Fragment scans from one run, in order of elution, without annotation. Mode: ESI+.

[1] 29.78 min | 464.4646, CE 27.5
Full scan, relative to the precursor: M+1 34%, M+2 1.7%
short [<15%]	91.9486, 91.9536, 129.1529, 115.0065
tall [>50%]	464.4656

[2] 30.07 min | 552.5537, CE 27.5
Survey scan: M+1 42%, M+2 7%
short [<15%]	91.9540
tall [>50%]	492.4976

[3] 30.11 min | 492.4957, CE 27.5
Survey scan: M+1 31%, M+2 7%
short [<15%]	91.9537, 91.9482, 321.2674, 258.9355, 388.8219, 114.9752, 76.9345, 68.9223
tall [>50%]	492.4973

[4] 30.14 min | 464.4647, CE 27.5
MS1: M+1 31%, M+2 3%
short [<15%]	91.9526, 206.8593, 257.9109
tall [>50%]	464.4661

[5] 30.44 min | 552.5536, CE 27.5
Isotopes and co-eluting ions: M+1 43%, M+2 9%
short [<15%]	91.9522
tall [>50%]	492.4970

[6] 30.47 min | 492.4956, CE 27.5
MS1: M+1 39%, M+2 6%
short [<15%]	91.9497, 91.9551, 456.8809, 72.9229, 365.2332, 156.1614, 78.0406, 459.0819, 168.9033, 195.2323, 95.9608, 60.9127
tall [>50%]	492.4975

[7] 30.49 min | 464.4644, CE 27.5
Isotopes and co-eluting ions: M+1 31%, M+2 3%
short [<15%]	91.9525, 420.6701, 308.9103, 82.9330
tall [>50%]	464.4656

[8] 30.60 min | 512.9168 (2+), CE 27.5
medium [15-50%]	412.5677, 834.7263, 942.7414, 373.6310, 310.2313, 83.4041, 131.1598
tall [>50%]	91.9489, 91.9541, 438.1075, 258.0669

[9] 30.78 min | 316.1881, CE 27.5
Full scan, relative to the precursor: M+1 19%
short [<15%]	160.0857, 299.0287, 176.8335, 60.0769
tall [>50%]	316.1892

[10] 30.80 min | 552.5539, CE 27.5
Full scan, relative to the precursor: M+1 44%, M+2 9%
short [<15%]	91.9544, 91.9489
tall [>50%]	492.4974

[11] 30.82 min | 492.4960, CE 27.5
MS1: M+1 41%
short [<15%]	416.2327, 74.8772
medium [15-50%]	91.9504
tall [>50%]	492.4981

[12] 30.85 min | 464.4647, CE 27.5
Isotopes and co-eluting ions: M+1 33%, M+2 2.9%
short [<15%]	91.9524, 455.2889, 260.8566, 206.2019, 194.1852
tall [>50%]	464.4658

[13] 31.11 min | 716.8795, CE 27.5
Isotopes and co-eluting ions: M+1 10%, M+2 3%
medium [15-50%]	534.2988, 442.0329, 76.9832, 57.0360, 61.0428
tall [>50%]	91.9508, 226.9532, 240.9675

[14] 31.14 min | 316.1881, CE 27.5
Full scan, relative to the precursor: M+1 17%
short [<15%]	260.1262, 91.9535, 170.9111, 67.0800
tall [>50%]	316.1893

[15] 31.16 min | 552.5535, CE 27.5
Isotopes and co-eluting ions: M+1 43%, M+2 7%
short [<15%]	91.9527
tall [>50%]	492.4975

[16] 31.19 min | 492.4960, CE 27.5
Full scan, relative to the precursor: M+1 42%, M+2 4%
short [<15%]	91.9529, 202.7663, 126.1245, 415.7676, 119.1411, 247.8172, 77.1058
tall [>50%]	492.4971

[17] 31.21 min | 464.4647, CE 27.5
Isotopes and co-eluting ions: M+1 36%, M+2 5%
short [<15%]	91.9519, 427.7561, 215.8516, 106.1309, 108.0653
tall [>50%]	464.4658

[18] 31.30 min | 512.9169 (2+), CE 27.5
medium [15-50%]	73.2036, 76.5488
tall [>50%]	91.9495, 240.9685, 192.6781, 265.8659, 91.9543, 171.9281, 79.7891, 76.1178, 99.8896

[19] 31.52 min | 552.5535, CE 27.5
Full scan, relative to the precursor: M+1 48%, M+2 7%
tall [>50%]	492.4976

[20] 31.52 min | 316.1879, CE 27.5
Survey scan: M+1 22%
short [<15%]	102.9388, 78.0933, 217.2434, 91.9525, 153.1205, 105.8929
tall [>50%]	316.1892

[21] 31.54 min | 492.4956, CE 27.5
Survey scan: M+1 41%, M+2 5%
short [<15%]	246.7272, 153.8316, 62.9811
medium [15-50%]	91.9515
tall [>50%]	492.4975

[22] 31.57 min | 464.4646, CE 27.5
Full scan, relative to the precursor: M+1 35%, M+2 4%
short [<15%]	91.9510, 256.7413, 394.9362, 357.0954, 58.0811, 62.0809, 54.9534
tall [>50%]	464.4656

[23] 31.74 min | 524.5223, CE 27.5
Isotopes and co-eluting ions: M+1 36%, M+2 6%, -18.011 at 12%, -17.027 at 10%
short [<15%]	91.9496
tall [>50%]	464.4659

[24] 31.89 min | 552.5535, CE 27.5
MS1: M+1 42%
short [<15%]	91.9495
tall [>50%]	492.4974

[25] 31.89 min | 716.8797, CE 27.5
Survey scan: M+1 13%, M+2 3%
medium [15-50%]	519.0656, 338.1739, 392.2464, 157.9518, 105.0492, 153.9584
tall [>50%]	226.9520, 91.9503, 240.9680

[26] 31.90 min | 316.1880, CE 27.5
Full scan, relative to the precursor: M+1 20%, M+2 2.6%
short [<15%]	91.9497, 214.1377, 61.0282
tall [>50%]	316.1891

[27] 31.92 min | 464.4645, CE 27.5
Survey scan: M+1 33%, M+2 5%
short [<15%]	91.9507, 243.8368, 436.4343, 179.8370, 113.9366, 102.0746, 63.9639, 56.0046
tall [>50%]	464.4660

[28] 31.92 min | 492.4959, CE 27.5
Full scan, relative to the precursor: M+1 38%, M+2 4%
short [<15%]	91.9530, 52.4392, 134.8088, 54.7214, 103.5712, 74.6196, 61.5027, 86.7241
tall [>50%]	492.4972

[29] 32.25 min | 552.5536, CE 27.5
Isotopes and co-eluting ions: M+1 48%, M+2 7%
short [<15%]	91.9520
tall [>50%]	492.4976

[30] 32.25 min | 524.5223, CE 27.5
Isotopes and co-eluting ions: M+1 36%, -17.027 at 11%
short [<15%]	91.9526, 464.5324
tall [>50%]	464.4659

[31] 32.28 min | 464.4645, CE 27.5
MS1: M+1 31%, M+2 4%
short [<15%]	91.9528, 178.8177, 59.0551
tall [>50%]	464.4660

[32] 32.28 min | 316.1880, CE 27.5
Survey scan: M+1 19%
short [<15%]	260.1267, 241.1925, 91.9492, 207.8069, 91.9542, 159.0940
tall [>50%]	316.1892

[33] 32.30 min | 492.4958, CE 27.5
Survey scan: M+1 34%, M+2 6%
short [<15%]	91.9513, 128.0954, 112.9135
tall [>50%]	492.4975

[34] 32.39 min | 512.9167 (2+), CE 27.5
medium [15-50%]	353.5043, 379.6598, 240.9684, 401.0482, 133.1799, 562.3507, 237.6950, 273.1072, 276.0621, 215.7513, 267.7829, 201.1165, 84.6846, 77.4629
tall [>50%]	91.9501, 91.9555

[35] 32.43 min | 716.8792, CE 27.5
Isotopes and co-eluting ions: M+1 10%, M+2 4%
medium [15-50%]	427.7011, 585.8936, 195.1913, 104.0520, 91.9476
tall [>50%]	91.9529, 240.9683, 226.9523

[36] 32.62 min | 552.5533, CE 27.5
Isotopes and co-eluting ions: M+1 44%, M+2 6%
short [<15%]	91.9513
tall [>50%]	492.4971

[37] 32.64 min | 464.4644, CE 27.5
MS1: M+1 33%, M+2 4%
short [<15%]	91.9512, 128.1060, 96.9121, 249.0117
tall [>50%]	464.4663

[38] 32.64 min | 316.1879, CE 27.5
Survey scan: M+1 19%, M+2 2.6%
short [<15%]	91.9512, 244.1444, 120.0590, 111.8490
tall [>50%]	316.1891

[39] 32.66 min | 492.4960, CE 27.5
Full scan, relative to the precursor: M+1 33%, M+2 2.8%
short [<15%]	91.9491, 91.0079, 129.9891
tall [>50%]	492.4970

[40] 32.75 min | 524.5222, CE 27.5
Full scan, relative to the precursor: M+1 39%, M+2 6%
short [<15%]	91.9503, 346.8257
tall [>50%]	464.4662

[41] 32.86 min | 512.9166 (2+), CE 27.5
medium [15-50%]	683.7047, 429.0390, 457.6112, 192.2725, 110.1684, 415.5667, 281.2642, 113.0957, 185.2724, 180.0734, 83.5409
tall [>50%]	91.9524

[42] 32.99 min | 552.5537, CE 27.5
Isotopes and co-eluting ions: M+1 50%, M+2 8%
short [<15%]	91.9506
tall [>50%]	492.4977

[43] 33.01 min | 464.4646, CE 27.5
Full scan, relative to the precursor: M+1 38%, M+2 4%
short [<15%]	91.9497, 277.2978, 331.8235, 166.7931, 444.3518, 358.3802, 69.0325, 186.1480
tall [>50%]	464.4663

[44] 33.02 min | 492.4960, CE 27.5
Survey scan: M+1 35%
short [<15%]	243.1934, 128.1004, 228.0761, 370.8262, 73.9766
tall [>50%]	492.4977

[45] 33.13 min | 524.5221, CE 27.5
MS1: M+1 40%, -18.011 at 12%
short [<15%]	405.8404, 91.9524
tall [>50%]	464.4662

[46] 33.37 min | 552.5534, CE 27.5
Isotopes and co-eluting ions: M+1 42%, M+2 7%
tall [>50%]	492.4973

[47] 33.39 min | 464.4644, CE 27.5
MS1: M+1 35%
short [<15%]	91.9532, 336.8047, 91.9478, 129.0258, 69.8949, 68.0592
tall [>50%]	464.4662

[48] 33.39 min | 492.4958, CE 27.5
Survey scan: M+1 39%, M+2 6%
short [<15%]	441.2859, 489.3230, 397.2944, 91.9534, 384.7390, 85.9697, 115.0473, 105.0051, 53.9605
tall [>50%]	492.4972

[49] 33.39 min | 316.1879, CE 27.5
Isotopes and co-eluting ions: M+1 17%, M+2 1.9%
short [<15%]	91.9492, 260.1273, 74.0010, 249.2025, 91.9541, 68.9651
tall [>50%]	316.1896

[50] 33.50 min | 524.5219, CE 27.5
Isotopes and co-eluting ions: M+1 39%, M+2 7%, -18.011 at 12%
short [<15%]	91.9527
tall [>50%]	464.4659

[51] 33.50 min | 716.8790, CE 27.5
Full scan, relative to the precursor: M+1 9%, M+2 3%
medium [15-50%]	240.9670, 385.7374, 185.2007, 375.8725, 195.7820, 180.0130, 60.9375
tall [>50%]	91.9518, 226.9524

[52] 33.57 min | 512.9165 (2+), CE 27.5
medium [15-50%]	72.2869, 110.8934, 75.4303
tall [>50%]	91.9502, 316.7620, 761.1694, 570.3294, 965.7858, 581.1221, 258.5862, 100.9887, 78.1623, 72.7556, 151.8476, 80.6924

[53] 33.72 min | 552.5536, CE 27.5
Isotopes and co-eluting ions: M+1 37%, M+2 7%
tall [>50%]	492.4975

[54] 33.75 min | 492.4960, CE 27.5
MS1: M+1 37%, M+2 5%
short [<15%]	91.9504, 61.0645, 67.9950
tall [>50%]	492.4968

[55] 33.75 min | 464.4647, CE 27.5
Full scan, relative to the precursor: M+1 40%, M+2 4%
short [<15%]	91.9513, 342.7363, 331.8130, 418.1022, 120.9912, 59.9450, 52.9101
tall [>50%]	464.4656

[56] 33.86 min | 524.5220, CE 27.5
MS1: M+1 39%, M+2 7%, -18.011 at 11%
tall [>50%]	464.4659

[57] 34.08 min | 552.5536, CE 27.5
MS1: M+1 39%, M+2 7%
tall [>50%]	492.4974

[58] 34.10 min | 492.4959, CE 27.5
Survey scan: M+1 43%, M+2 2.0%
short [<15%]	190.9805, 178.8791, 237.9216, 162.2067, 196.0369, 98.0987
medium [15-50%]	91.9507
tall [>50%]	492.4967

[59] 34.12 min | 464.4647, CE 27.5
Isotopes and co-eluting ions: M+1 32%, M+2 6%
short [<15%]	91.9538, 382.8065, 194.1584, 346.9241, 105.9652
tall [>50%]	464.4664

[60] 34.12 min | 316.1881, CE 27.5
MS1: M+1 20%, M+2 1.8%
short [<15%]	260.1266, 91.9494, 242.0429, 144.8781, 244.1465, 178.0216
tall [>50%]	316.1895

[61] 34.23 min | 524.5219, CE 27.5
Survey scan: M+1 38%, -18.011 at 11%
tall [>50%]	464.4660

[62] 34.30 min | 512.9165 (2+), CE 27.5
tall [>50%]	91.9537, 623.9456, 366.8382, 293.4220, 404.7441, 200.2371, 172.4530, 86.5785

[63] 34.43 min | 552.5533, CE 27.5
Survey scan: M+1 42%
short [<15%]	91.9524
tall [>50%]	492.4974

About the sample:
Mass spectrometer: Thermo Q Exactive Orbitrap
Sample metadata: run type: blank
Dataset: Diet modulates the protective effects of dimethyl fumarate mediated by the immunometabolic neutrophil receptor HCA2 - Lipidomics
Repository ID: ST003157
